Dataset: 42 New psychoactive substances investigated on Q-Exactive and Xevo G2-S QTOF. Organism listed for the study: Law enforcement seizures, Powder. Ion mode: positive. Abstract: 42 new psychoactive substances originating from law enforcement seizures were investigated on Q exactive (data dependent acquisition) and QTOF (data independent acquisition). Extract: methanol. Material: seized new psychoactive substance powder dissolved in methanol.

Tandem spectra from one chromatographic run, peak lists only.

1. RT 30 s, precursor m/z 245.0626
MZ;Relative intensity
74.0459;2
90.9780;10
100.1133;2
185.0578;2
215.0559;10
245.0630;100

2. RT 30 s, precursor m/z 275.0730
MZ;Relative intensity
90.9778;9
215.0557;7
245.0672;23
275.0737;100

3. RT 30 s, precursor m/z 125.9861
MZ;Relative intensity
81.0462;4
81.0710;7
84.0569;4
84.9603;89
102.9717;15
109.0660;4
124.0780;13
124.0871;100

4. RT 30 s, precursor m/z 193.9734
MZ;Relative intensity
86.9942;15
100.0248;24
105.0036;12
110.0103;12
128.0193;100
129.0222;32
130.0184;40
146.0297;23
169.0422;10
171.0402;10

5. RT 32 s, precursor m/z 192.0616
MZ;Relative intensity
86.9942;6
100.0247;13
105.0035;8
110.0089;12
118.0351;5
128.0193;100
129.0220;15
130.0166;10
146.0297;21
169.0420;6

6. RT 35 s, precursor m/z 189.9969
MZ;Relative intensity
86.9943;6
100.0258;13
105.0037;5
110.0102;11
124.9598;6
128.0193;100
146.0297;24
164.9855;18
166.9813;23
169.0424;6

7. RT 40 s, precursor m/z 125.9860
MZ;Relative intensity
79.0554;4
81.0705;20
84.9603;55
102.9716;14
109.0658;5
124.0405;5
124.0870;100

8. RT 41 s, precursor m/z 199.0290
MZ;Relative intensity
74.0971;20
78.9977;7
97.0080;21
106.9923;54
125.0026;100
128.9509;10
146.9632;7
158.0028;39
174.9847;9
176.0134;25

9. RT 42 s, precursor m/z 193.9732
MZ;Relative intensity
86.9934;8
100.0248;15
105.0037;8
110.0090;13
128.0194;100
129.0221;29
130.0168;44
146.0298;20
147.0312;7
148.0292;10

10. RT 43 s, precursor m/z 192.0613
MZ;Relative intensity
82.0143;10
86.9942;11
100.0247;21
105.0036;10
110.0089;15
118.0351;6
128.0193;100
129.0221;15
130.0167;13
146.0297;21

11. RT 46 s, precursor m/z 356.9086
MZ;Relative intensity
90.9772;100
92.1167;7
220.9345;46
288.9223;27

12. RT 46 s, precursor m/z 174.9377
MZ;Relative intensity
92.1159;8
97.0088;8
106.9934;21
109.1025;8
125.0026;51
139.0762;4
149.0251;20
158.0042;9
173.0786;100
